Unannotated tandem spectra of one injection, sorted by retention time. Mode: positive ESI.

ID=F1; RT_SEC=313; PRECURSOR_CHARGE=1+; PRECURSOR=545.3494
313.2542; 0.217
375.2334; 0.750
377.2358; 0.340
404.7917; 0.158
423.3833; 0.727
429.3990; 0.151
454.4287; 0.125
460.3499; 0.201
463.1363; 0.378
485.2593; 0.563
487.3360; 0.589
489.1954; 0.277
501.4361; 0.264
509.4414; 0.159
513.2620; 0.248
526.7607; 0.662
527.5251; 1.000
528.2960; 0.403

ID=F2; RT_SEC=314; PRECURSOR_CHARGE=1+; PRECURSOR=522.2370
279.1895; 0.159
280.1808; 0.070
347.2269; 0.355
348.3306; 0.344
436.9873; 0.144
439.8039; 0.069
449.1712; 1.000
458.4131; 0.081
462.1069; 0.070
463.2637; 0.075
464.2917; 0.076
467.3423; 0.093
485.6554; 0.096
486.3204; 0.136
503.4101; 0.432
504.3471; 0.494
505.2769; 0.289
513.8281; 0.095

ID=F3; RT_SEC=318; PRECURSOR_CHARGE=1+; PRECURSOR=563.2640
103.8915; 0.325
105.8850; 0.323
118.9232; 0.361
123.1139; 0.286
128.9536; 1.000
135.0033; 0.360
184.0754; 0.505
217.0134; 0.309
340.1959; 0.642
362.9221; 0.320
365.6987; 0.348
446.7034; 0.385
465.7973; 0.302
503.0728; 0.394
505.2882; 0.598
563.2703; 0.736

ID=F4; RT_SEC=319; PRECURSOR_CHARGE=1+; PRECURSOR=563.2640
339.2500; 0.136
416.1018; 0.090
447.0425; 0.102
463.4364; 0.119
478.3825; 0.148
479.0665; 0.268
481.2425; 0.246
501.4969; 0.114
503.2992; 0.843
504.2758; 0.238
505.2841; 0.418
507.3274; 0.337
519.1814; 0.206
527.3152; 0.442
531.4716; 0.187
544.5731; 0.583
545.5079; 1.000
554.6776; 0.104

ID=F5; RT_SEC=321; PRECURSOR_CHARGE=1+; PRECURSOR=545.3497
377.2051; 0.144
388.1662; 0.066
414.2539; 0.070
437.4468; 0.080
446.3583; 0.055
448.4607; 0.080
461.0078; 0.071
462.8979; 0.193
472.8333; 0.232
483.2608; 0.108
485.1987; 0.460
487.2436; 0.396
488.4932; 0.193
489.3458; 0.124
501.6986; 0.081
513.4739; 0.123
527.4437; 1.000
528.2689; 0.217

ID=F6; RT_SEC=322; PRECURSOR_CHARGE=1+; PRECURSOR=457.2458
156.1918; 0.098
288.7821; 0.058
309.1838; 0.061
313.8477; 0.051
339.2212; 0.088
341.3101; 0.072
355.1950; 0.053
370.3694; 0.053
372.1075; 0.164
373.1535; 0.054
383.3677; 0.071
397.1129; 0.319
399.2532; 0.367
411.3284; 0.079
413.2651; 0.124
421.2979; 0.151
439.4066; 1.000
440.3784; 0.117

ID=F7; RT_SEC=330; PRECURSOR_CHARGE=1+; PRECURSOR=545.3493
184.1071; 0.076
272.1875; 0.080
371.2102; 0.109
378.2695; 0.065
460.8331; 0.070
463.1496; 0.274
464.1880; 0.068
473.0025; 0.097
478.7553; 0.203
485.3776; 0.154
486.3095; 0.070
487.1920; 0.218
509.2314; 0.145
510.1270; 0.101
513.4424; 0.103
526.3818; 0.150
527.4164; 1.000
528.2720; 0.251

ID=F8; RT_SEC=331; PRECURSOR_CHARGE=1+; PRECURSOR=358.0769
210.0372; 0.673
226.0687; 0.007
322.1009; 0.457
358.0776; 1.000

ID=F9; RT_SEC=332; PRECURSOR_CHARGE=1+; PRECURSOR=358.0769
118.9929; 0.015
144.1090; 0.030
154.1645; 0.015
210.0807; 0.036
211.0745; 0.030
245.1746; 0.026
266.2469; 0.029
273.2463; 0.025
277.0983; 0.017
295.1714; 0.021
299.3492; 0.021
300.2420; 0.037
322.0927; 1.000
323.1650; 0.272
330.3643; 0.024
331.2997; 0.021
340.1921; 0.236
341.2171; 0.152

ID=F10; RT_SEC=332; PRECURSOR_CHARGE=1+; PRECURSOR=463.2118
110.0269; 0.123
113.1404; 0.103
125.1144; 0.132
128.9534; 1.000
146.1493; 0.093
164.9211; 0.469
275.0092; 0.122
343.1328; 0.165
359.2243; 0.123
407.0832; 0.870
445.3270; 0.288
445.3738; 0.124

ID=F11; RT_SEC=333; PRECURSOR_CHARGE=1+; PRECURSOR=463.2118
128.9270; 0.043
165.0500; 0.040
241.2920; 0.045
347.2549; 0.053
363.2705; 0.059
378.1483; 0.040
380.9926; 0.040
385.1417; 0.086
391.2833; 0.048
403.1540; 0.131
405.0570; 0.152
406.0894; 0.042
407.1445; 0.388
419.2881; 0.167
427.3307; 0.160
445.3839; 1.000
446.4164; 0.146
454.6524; 0.092

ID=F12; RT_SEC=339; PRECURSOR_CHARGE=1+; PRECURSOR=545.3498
184.2085; 0.101
272.1818; 0.090
283.2553; 0.089
357.2690; 0.118
381.1476; 0.122
427.2599; 0.141
446.4179; 0.156
460.0128; 0.147
460.8436; 0.107
462.8393; 0.116
485.2094; 0.250
486.2029; 0.092
486.9763; 0.148
503.6872; 0.104
509.3667; 0.132
510.2016; 0.129
513.5360; 0.136
527.4189; 1.000

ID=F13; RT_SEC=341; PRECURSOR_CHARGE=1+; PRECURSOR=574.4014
361.2665; 0.045
431.2647; 0.353
485.2553; 0.081
486.2337; 0.057
487.3224; 1.000
489.2221; 0.073
493.2141; 0.062
511.4676; 0.064
513.7210; 0.110
514.5294; 0.093
515.3608; 0.077
516.3547; 0.148
517.3254; 0.077
539.3774; 0.066
542.4899; 0.060
555.5172; 0.136
556.4691; 0.432
557.3394; 0.204

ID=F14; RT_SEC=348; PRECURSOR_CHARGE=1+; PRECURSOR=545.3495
265.2921; 0.120
291.1887; 0.182
339.1934; 0.141
348.3692; 0.178
365.2293; 0.413
374.1232; 0.156
417.6734; 0.317
461.3227; 0.473
463.2884; 0.282
485.0341; 0.418
486.0929; 0.251
487.2271; 0.637
491.5240; 0.229
508.3789; 0.193
526.4167; 0.477
527.3513; 0.921
536.4149; 1.000
542.8737; 0.288

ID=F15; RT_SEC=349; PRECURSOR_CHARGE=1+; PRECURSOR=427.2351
166.1511; 0.058
185.1818; 0.103
269.1626; 0.678
271.2734; 0.057
287.2222; 0.146
314.9878; 0.150
326.9165; 0.076
340.2245; 0.152
345.0396; 0.729
360.1090; 0.057
367.2783; 0.242
369.0558; 0.467
371.3940; 0.061
381.1758; 0.136
384.9693; 0.067
408.4465; 0.114
409.2773; 1.000
410.3117; 0.215

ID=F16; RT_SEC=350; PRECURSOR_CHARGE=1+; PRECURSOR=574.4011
92.9189; 0.026
105.8822; 0.023
133.0859; 0.044
157.0444; 0.025
177.1121; 0.032
184.0729; 0.026
208.2570; 0.026
319.1071; 0.061
375.1714; 1.000
377.1970; 0.106
431.2343; 0.728
464.8618; 0.024
485.2040; 0.201
487.2958; 0.189
548.1345; 0.025
555.6151; 0.026

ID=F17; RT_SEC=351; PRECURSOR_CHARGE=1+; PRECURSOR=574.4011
375.1930; 0.035
377.2557; 0.025
378.1534; 0.031
431.1606; 0.335
485.1133; 0.125
486.2759; 0.059
487.2460; 1.000
489.2314; 0.025
511.3571; 0.032
514.0121; 0.093
515.0702; 0.060
516.1435; 0.071
520.5590; 0.035
530.1754; 0.031
542.2537; 0.029
555.4521; 0.077
556.3873; 0.268
557.4269; 0.244

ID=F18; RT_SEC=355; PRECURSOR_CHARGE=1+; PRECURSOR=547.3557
106.0865; 0.324
128.9532; 0.935
137.1517; 0.387
156.0171; 0.356
200.1199; 0.306
236.8659; 0.266
366.2119; 0.307
397.1538; 0.348
420.1041; 0.295
432.0955; 0.293
455.1873; 1.000
473.2015; 0.360
491.3707; 0.340
498.8717; 0.309
516.3452; 0.346

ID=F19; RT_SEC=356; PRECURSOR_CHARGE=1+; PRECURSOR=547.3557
377.2173; 0.068
429.1455; 0.060
433.3293; 0.122
455.3196; 0.086
462.3470; 0.100
465.0304; 0.159
475.4640; 0.133
487.0918; 0.334
488.4002; 0.065
489.2971; 0.152
501.4883; 0.060
503.2433; 0.119
511.3289; 0.175
515.3705; 0.102
528.5922; 0.183
529.4149; 1.000
530.3256; 0.601
538.4879; 0.475

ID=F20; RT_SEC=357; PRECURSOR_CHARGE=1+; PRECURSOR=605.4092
120.0584; 0.304
128.9534; 1.000
136.8607; 0.274
265.0977; 0.315
304.0234; 0.323
305.3009; 0.292
339.0335; 0.291
371.1658; 0.372
421.6722; 0.305
547.2292; 0.503

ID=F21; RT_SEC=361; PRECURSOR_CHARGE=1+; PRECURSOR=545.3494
184.1160; 0.064
216.1515; 0.071
287.0734; 0.204
369.0925; 0.252
389.3317; 0.077
397.1374; 0.154
452.3111; 0.153
463.2137; 0.067
464.0359; 0.082
482.3208; 0.104
484.1338; 0.245
484.9298; 0.170
501.0485; 0.093
509.4384; 0.118
525.3899; 0.054
526.3304; 0.318
527.4285; 1.000
528.2065; 0.119

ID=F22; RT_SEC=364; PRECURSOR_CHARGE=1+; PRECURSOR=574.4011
102.8834; 0.024
189.0405; 0.027
226.0501; 0.021
319.1108; 0.038
375.1720; 1.000
377.1959; 0.060
395.2112; 0.033
431.2347; 0.711
487.2990; 0.217
512.1582; 0.019
550.2739; 0.018
574.4088; 0.035

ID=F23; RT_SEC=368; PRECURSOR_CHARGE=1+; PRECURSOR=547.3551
184.1472; 0.070
252.1671; 0.065
267.0967; 0.053
279.2596; 0.071
417.1978; 0.135
431.2911; 0.111
444.1971; 0.052
457.9029; 0.060
459.2898; 0.054
486.2018; 0.121
487.3466; 0.727
488.2594; 0.543
504.3554; 0.056
511.3099; 0.214
528.5256; 0.233
529.4150; 1.000
530.3929; 0.584
538.3879; 0.065

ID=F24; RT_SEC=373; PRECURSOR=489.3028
101.8684; 0.014
133.0861; 0.027
248.0097; 0.019
266.1256; 0.058
267.1305; 0.032
268.1422; 0.030
279.8226; 0.019
320.1145; 0.054
321.1148; 0.053
356.1925; 0.021
360.2120; 0.040
375.1696; 0.101
376.1750; 0.560
377.1776; 1.000
432.2381; 0.102
433.2409; 0.378
463.4175; 0.017
471.3449; 0.045

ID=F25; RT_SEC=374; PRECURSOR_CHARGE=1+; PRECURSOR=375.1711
263.0469; 0.535
319.1095; 1.000
375.1719; 0.466

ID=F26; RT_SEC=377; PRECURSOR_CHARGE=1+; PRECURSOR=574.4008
375.1700; 0.038
377.3158; 0.046
431.2921; 0.090
472.4774; 0.042
481.1138; 0.115
481.9082; 0.072
487.2695; 0.424
490.3060; 0.343
491.3943; 0.051
492.3313; 0.122
507.3553; 0.032
514.2584; 0.133
515.2724; 0.063
516.3113; 1.000
517.2731; 0.063
555.4562; 0.056
556.4387; 0.223
557.4402; 0.117

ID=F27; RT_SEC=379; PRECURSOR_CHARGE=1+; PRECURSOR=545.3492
184.1276; 0.475
185.0360; 0.090
271.1267; 0.059
429.4734; 0.090
455.3078; 0.083
460.3222; 0.116
478.0544; 0.124
483.3241; 0.056
484.3527; 0.164
485.3673; 0.071
487.2957; 0.064
489.1822; 0.075
507.3300; 0.062
509.4933; 0.166
526.1506; 0.221
527.3281; 1.000
527.9699; 0.114
528.6046; 0.079

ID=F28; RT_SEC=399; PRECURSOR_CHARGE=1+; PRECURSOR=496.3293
104.0911; 0.061
105.1026; 0.021
184.0203; 0.220
185.0275; 0.082
186.0303; 0.060
476.3312; 0.045
477.3134; 0.222
478.3039; 1.000
479.3368; 0.046

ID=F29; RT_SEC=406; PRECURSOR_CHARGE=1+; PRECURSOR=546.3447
104.1068; 0.404
105.1101; 0.119
124.9996; 0.022
184.0733; 1.000
185.0769; 0.353
186.0777; 0.198
258.1094; 0.011
527.3342; 0.032
528.3357; 0.092
546.3458; 0.156

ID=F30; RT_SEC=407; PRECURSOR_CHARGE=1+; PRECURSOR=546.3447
184.0665; 0.350
185.0412; 0.115
186.0403; 0.039
526.4313; 0.035
527.3588; 1.000
528.3271; 0.790
529.3450; 0.120

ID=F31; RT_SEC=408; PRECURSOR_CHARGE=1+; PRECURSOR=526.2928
124.9555; 0.022
180.9795; 0.074
269.1422; 0.024
293.1323; 0.016
311.1679; 0.030
354.3079; 0.011
385.2090; 0.375
465.1451; 0.018
467.1949; 0.057
508.2154; 1.000
509.2863; 0.013

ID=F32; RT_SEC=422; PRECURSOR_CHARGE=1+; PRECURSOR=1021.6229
461.1746; 0.223
502.3176; 0.040
520.3667; 0.332
522.2330; 0.491
523.3342; 0.097
542.3526; 0.260
543.3546; 0.387
544.3815; 0.213
546.2694; 0.029
825.4480; 0.029
918.4533; 0.053
939.6384; 0.049
960.4624; 1.000
961.5508; 0.150
962.3550; 0.036
989.6038; 0.059
993.7394; 0.027
1003.7068; 0.071

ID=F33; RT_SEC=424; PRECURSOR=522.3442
167.9215; 0.022
184.1002; 0.148
185.0806; 0.079
186.0456; 0.050
461.2350; 0.542
462.1464; 0.016
502.3619; 0.047
503.6697; 0.052
504.3506; 1.000

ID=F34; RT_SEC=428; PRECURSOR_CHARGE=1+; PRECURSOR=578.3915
147.1115; 0.178
165.1209; 0.161
193.1314; 0.057
211.1268; 0.082
245.2362; 0.049
263.2134; 0.076
279.2661; 0.172
349.3864; 0.073
355.2795; 0.050
421.5117; 0.080
520.3655; 0.417
523.5571; 0.077
535.2601; 0.049
541.5829; 0.208
542.5647; 0.124
559.5328; 1.000
560.5238; 0.668
561.5105; 0.060

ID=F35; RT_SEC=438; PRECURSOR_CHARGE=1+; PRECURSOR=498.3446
104.0659; 0.013
125.0318; 0.015
184.0503; 1.000
185.0313; 0.417
186.0482; 0.283
478.3501; 0.042
479.3531; 0.412
480.3301; 0.985

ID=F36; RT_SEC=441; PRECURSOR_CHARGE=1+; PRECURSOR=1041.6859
104.1067; 0.154
124.9996; 0.026
184.0731; 1.000
258.1097; 0.010
478.3282; 0.013
496.3396; 0.044
528.3441; 0.041
546.3550; 0.206

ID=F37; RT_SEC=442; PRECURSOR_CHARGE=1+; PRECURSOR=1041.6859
478.3535; 0.100
496.2944; 0.671
510.3017; 0.036
528.3337; 0.136
546.3282; 1.000
546.9621; 0.021
560.3585; 0.059
599.4344; 0.289
729.4135; 0.070
982.6544; 0.021

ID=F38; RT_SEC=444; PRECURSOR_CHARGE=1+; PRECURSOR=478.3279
163.0556; 0.012
283.2489; 0.015
337.2508; 0.095
417.3698; 0.016
419.2351; 0.885
420.2521; 0.068
441.3639; 0.048
442.3780; 0.020
459.3612; 0.076
460.2846; 0.307
478.3214; 1.000

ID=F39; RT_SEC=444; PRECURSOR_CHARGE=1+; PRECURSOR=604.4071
104.1066; 0.131
133.1534; 0.040
146.9816; 0.459
147.9860; 0.053
184.0731; 0.391
268.1307; 0.106
273.0022; 0.040
280.1325; 0.039
314.2760; 0.174
419.2437; 0.043
421.2908; 0.057
437.2002; 0.114
459.2467; 0.190
460.2511; 1.000
473.8794; 0.042
519.3247; 0.755
543.9412; 0.043
568.4538; 0.040

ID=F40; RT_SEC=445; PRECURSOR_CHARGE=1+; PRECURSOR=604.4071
184.0804; 0.015
268.1735; 0.031
351.1921; 0.023
352.0446; 0.017
441.4330; 0.017
491.2462; 0.034
492.4036; 0.095
518.5128; 0.057
519.3586; 1.000
520.3259; 0.049
522.0950; 0.012
544.3618; 0.041
545.3411; 0.036
546.4413; 0.392
586.4186; 0.111
587.4534; 0.070
595.5988; 0.011

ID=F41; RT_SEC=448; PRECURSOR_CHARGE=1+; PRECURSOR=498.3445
104.1129; 0.012
184.0497; 0.530
185.0475; 0.258
186.0269; 0.196
411.3147; 0.029
437.2972; 0.025
478.3693; 0.041
480.3252; 1.000
481.3510; 0.051

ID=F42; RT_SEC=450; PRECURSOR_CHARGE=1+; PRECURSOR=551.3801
104.1068; 0.020
146.9818; 0.975
272.2966; 0.012
346.3334; 0.583
368.3151; 0.060
491.3018; 0.011
492.3074; 1.000
508.2513; 0.034
551.3817; 0.204

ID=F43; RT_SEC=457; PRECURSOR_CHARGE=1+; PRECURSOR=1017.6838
104.1068; 0.149
124.9997; 0.024
184.0732; 1.000
478.3290; 0.045
496.3396; 0.250
504.3452; 0.013
522.3554; 0.059

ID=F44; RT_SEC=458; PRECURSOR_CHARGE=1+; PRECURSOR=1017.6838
478.3176; 0.182
496.3035; 1.000
504.2864; 0.102
510.3214; 0.086
521.6882; 0.043
522.3369; 0.901
536.3326; 0.047
625.3937; 0.376
679.4012; 0.067
958.6603; 0.026

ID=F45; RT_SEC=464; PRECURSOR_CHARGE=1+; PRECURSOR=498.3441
104.1217; 0.043
105.1124; 0.022
184.0909; 0.175
185.0971; 0.081
186.0854; 0.053
478.4150; 0.041
479.3904; 0.196
480.3940; 1.000

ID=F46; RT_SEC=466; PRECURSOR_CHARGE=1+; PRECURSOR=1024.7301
104.1068; 0.610
124.9997; 0.020
184.0733; 1.000
258.1102; 0.030
313.2731; 0.012
346.3322; 0.012
478.3290; 0.096
496.3397; 0.544
511.3885; 0.096
529.3993; 0.535

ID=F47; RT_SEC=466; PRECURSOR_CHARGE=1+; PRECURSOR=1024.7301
478.3026; 0.133
496.3045; 0.879
497.3423; 0.019
510.3425; 0.058
511.3768; 0.151
529.3705; 1.000
543.4454; 0.065
599.3878; 0.261
632.4864; 0.282
965.7391; 0.019
1006.7530; 0.011

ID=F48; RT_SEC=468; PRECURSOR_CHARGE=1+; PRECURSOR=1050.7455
104.1068; 0.565
124.9998; 0.026
184.0733; 1.000
258.1101; 0.032
339.2897; 0.014
346.3339; 0.013
504.3450; 0.095
511.3891; 0.095
522.3555; 0.513
523.3580; 0.014
529.3995; 0.514

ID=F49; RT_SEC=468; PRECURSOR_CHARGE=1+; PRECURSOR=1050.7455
504.3333; 0.171
511.3881; 0.162
522.3386; 0.955
523.3168; 0.028
528.6006; 0.042
529.3864; 1.000
536.3557; 0.068
543.4031; 0.067
625.4077; 0.288
631.6740; 0.016
632.4876; 0.283
991.6548; 0.019
1032.8196; 0.014

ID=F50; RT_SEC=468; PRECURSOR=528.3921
125.0290; 0.017
184.0878; 0.469
510.4174; 1.000
511.4301; 0.871
512.1554; 0.013

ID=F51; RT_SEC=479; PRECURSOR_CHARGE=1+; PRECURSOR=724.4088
99.0188; 0.033
111.9150; 0.035
212.7717; 0.035
218.0846; 0.035
243.7340; 0.037
274.1982; 0.043
365.7260; 0.040
391.4168; 0.037
393.0899; 0.048
402.0708; 0.038
441.4146; 0.034
525.1828; 0.170
559.0764; 0.047
581.2424; 1.000
587.1559; 0.041
598.8926; 0.040
637.3044; 0.440
667.5521; 0.037

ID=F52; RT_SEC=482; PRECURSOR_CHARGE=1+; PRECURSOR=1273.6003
125.8318; 0.030
128.9692; 0.031
269.8751; 0.031
305.7409; 0.029
337.0238; 0.053
388.7156; 0.037
393.0853; 0.107
478.4231; 0.030
501.7285; 0.031
502.5937; 0.036
525.1776; 0.288
577.7133; 0.031
581.2422; 1.000
637.3051; 0.291
881.9063; 0.034
938.6009; 0.036
1048.7502; 0.038
1170.5802; 0.029

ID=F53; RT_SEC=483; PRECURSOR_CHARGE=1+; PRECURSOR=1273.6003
469.0990; 0.019
525.1752; 0.146
581.2654; 0.433
637.3244; 1.000

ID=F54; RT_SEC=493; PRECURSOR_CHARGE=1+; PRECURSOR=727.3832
133.9549; 0.047
140.8617; 0.041
152.9672; 0.059
208.0411; 0.044
214.0555; 0.050
294.9708; 0.054
303.8410; 0.052
369.1828; 0.356
469.0902; 0.079
503.8605; 0.048
525.1445; 0.064
541.0761; 0.050
557.2068; 0.223
613.2708; 0.706
669.3330; 1.000

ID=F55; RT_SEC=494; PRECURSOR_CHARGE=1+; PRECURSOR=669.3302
181.0262; 0.168
189.0313; 0.028
227.0468; 0.030
241.0626; 0.014
245.0938; 0.073
257.0576; 0.015
283.1095; 0.112
297.1252; 0.014
313.1201; 0.294
327.1356; 0.015
339.1720; 0.031
353.1873; 0.025
369.1824; 1.000
383.1985; 0.035
501.1437; 0.038
557.2065; 0.542
613.2693; 0.988
669.3318; 0.458

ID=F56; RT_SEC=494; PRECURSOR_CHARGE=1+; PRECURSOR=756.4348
181.0261; 0.033
245.0936; 0.026
283.1097; 0.042
313.1202; 0.094
339.1712; 0.018
353.1879; 0.011
369.1826; 0.474
383.1985; 0.017
501.1455; 0.011
557.2064; 0.267
613.2694; 0.971
669.3320; 1.000

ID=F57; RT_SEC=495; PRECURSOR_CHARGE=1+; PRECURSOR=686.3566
101.9047; 0.057
189.0325; 0.092
226.0615; 0.104
230.0945; 0.306
238.9470; 0.058
241.0622; 0.115
245.0938; 0.231
253.9511; 0.056
369.1783; 0.083
386.2092; 1.000
392.9906; 0.068
401.2080; 0.736
404.7257; 0.060
461.9422; 0.062
558.2133; 0.064
602.7412; 0.061
613.2635; 0.148
637.7328; 0.059

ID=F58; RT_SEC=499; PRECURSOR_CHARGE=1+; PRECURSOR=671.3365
181.0261; 0.204
245.0937; 0.060
246.0975; 0.048
283.1092; 0.081
284.1126; 0.074
313.1201; 0.177
314.1233; 0.206
315.1256; 0.093
369.1825; 0.482
370.1860; 0.726
371.1885; 0.427
557.2062; 0.073
558.2095; 0.373
559.2126; 0.467
613.2693; 0.047
614.2721; 0.557
615.2753; 1.000
671.3374; 0.521

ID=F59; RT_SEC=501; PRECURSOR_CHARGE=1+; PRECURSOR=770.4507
532.4139; 0.072
541.6143; 0.036
580.3890; 0.044
610.2980; 0.142
623.4581; 0.042
648.4673; 0.037
667.4114; 0.217
669.3773; 1.000
685.4201; 0.110
688.5273; 0.148
708.8757; 0.052
709.7196; 0.070
710.5662; 0.107
711.5209; 0.202
712.4719; 0.076
727.7631; 0.038
752.3790; 0.061
753.4734; 0.079

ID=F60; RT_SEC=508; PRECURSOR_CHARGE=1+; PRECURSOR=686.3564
104.1069; 0.056
128.9531; 0.046
184.0733; 1.000
207.8086; 0.032
275.3121; 0.029
350.1696; 0.031
382.9259; 0.036
386.2059; 0.047
389.7992; 0.032
390.4456; 0.034
424.2033; 0.030
514.6090; 0.034
518.9432; 0.029
519.6060; 0.032
525.2235; 0.041
669.8724; 0.036

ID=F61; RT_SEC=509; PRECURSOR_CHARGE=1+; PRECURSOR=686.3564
184.0824; 0.548
386.2981; 0.088
429.2398; 0.107
431.2368; 0.109
562.3734; 0.084
571.4456; 0.128
583.2400; 0.370
596.3752; 0.094
601.3682; 0.232
604.0856; 0.188
605.1251; 0.156
625.2928; 0.158
626.3979; 0.186
627.3472; 0.562
628.4036; 0.557
654.5361; 0.108
668.4428; 0.267
669.3958; 1.000

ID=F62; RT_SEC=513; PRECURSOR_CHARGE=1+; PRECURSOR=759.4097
184.0734; 0.039
189.0322; 0.038
241.0618; 0.115
245.0934; 0.206
284.0862; 0.015
301.1585; 0.022
351.2770; 0.013
371.1960; 0.039
401.2082; 1.000
449.3755; 0.015
516.4614; 0.014
517.0016; 0.013
549.7662; 0.013
570.2784; 0.014
651.3290; 0.017
674.4997; 0.013
677.3887; 0.016
701.3582; 0.121

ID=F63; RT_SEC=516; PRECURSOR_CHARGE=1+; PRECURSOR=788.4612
184.0731; 0.036
189.0307; 0.043
241.0623; 0.122
245.0935; 0.190
301.1567; 0.031
315.1355; 0.015
345.1461; 0.018
371.1968; 0.034
401.2082; 1.000
701.3575; 0.097

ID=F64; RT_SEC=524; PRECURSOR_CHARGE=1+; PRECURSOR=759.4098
152.0854; 0.021
184.0734; 0.057
189.0315; 0.032
222.8839; 0.024
241.0629; 0.085
245.0932; 0.167
345.8759; 0.023
368.0436; 0.023
371.1961; 0.044
401.2084; 1.000
481.5897; 0.024
510.2828; 0.027
523.5920; 0.023
657.8000; 0.026
701.3591; 0.160
714.5120; 0.023

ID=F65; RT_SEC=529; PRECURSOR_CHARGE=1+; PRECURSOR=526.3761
124.9604; 0.012
184.0617; 0.850
185.0464; 0.376
186.0657; 0.229
506.3542; 0.030
507.3987; 0.262
508.3814; 1.000
509.4798; 0.013

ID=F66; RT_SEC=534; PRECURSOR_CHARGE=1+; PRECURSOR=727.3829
375.2010; 0.077
395.0897; 0.219
546.3037; 0.033
569.4590; 0.102
627.2278; 0.099
639.3824; 0.054
645.2377; 0.128
666.7337; 0.074
668.0609; 0.078
669.3325; 1.000
708.7335; 0.085

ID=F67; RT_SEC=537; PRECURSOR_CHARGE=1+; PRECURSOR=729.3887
381.2069; 0.034
494.5657; 0.028
544.0473; 0.048
565.1146; 0.039
609.4523; 0.041
613.3946; 0.059
614.4091; 0.234
625.5541; 0.032
626.1852; 0.029
644.5250; 0.240
645.1942; 0.028
647.4117; 0.162
653.6466; 0.052
669.4551; 0.324
670.4100; 1.000
671.4094; 0.336
677.4539; 0.045
711.5764; 0.038

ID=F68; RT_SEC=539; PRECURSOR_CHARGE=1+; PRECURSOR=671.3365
181.0261; 0.218
182.0293; 0.052
245.0935; 0.056
246.0975; 0.043
283.1092; 0.083
284.1134; 0.075
313.1200; 0.165
314.1235; 0.191
315.1251; 0.089
369.1825; 0.454
370.1860; 0.704
371.1887; 0.436
557.2110; 0.053
558.2091; 0.349
559.2125; 0.434
614.2719; 0.515
615.2751; 1.000
671.3372; 0.577

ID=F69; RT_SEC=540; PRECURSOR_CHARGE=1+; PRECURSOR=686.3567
108.9509; 0.173
127.1155; 0.196
128.9531; 0.290
133.0870; 0.253
142.9286; 0.213
144.9182; 0.239
184.0735; 0.429
343.2213; 1.000
392.2447; 0.260
503.3835; 0.195
557.1863; 0.227
576.6614; 0.207
612.1163; 0.210
661.4332; 0.330
662.4351; 0.219

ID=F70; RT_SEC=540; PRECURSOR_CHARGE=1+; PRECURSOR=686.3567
343.3656; 0.288
349.7793; 0.093
409.1394; 0.099
431.1557; 0.237
546.4689; 0.523
563.5569; 0.129
595.7675; 0.102
600.8595; 0.218
601.4773; 0.307
604.3605; 0.300
605.1958; 0.218
626.4339; 0.189
627.4639; 0.462
628.4971; 0.489
629.4825; 0.215
667.4873; 0.101
668.5972; 0.301
669.5849; 1.000

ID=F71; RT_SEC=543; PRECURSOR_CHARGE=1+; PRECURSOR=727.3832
324.2450; 0.078
451.0405; 0.109
554.2029; 0.113
557.4862; 0.171
565.1970; 0.088
591.3626; 0.087
607.6116; 0.136
627.2313; 0.085
642.3185; 0.235
645.4000; 0.783
654.2500; 0.085
659.4434; 0.138
667.5959; 0.391
668.5783; 0.329
669.3684; 1.000
686.5578; 0.077
708.6642; 0.099
709.4164; 0.312

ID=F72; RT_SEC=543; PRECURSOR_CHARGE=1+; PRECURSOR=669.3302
181.0261; 0.181
189.0313; 0.031
227.0461; 0.036
231.0773; 0.013
245.0934; 0.077
257.0572; 0.014
283.1094; 0.130
295.1088; 0.015
313.1200; 0.335
327.1362; 0.016
339.1730; 0.025
353.1877; 0.033
369.1823; 1.000
383.1982; 0.034
501.1437; 0.039
557.2061; 0.582
613.2691; 0.904
669.3315; 0.414

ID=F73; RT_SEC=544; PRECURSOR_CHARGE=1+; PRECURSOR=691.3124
124.9994; 0.010
184.0733; 0.560
185.0769; 0.042
327.2310; 0.006
691.3124; 1.000

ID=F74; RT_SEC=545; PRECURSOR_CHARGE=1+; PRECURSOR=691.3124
184.0158; 0.413
185.0582; 0.032
327.2443; 0.022
546.4103; 0.035
592.5661; 0.016
593.5222; 0.029
606.1915; 0.019
607.2111; 0.012
609.3408; 0.030
631.4031; 0.018
632.4516; 0.012
633.4291; 0.024
635.3946; 0.010
659.2924; 0.012
672.6422; 0.012
673.6149; 0.029
674.4573; 0.020
691.3162; 1.000

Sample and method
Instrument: LTQ Velos ETD
Study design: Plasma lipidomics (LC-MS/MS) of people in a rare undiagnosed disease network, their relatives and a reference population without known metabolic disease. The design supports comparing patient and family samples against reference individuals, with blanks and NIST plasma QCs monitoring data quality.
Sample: method: LC-MS/MS lipidomics positive mode; run type: pooled QC
Title: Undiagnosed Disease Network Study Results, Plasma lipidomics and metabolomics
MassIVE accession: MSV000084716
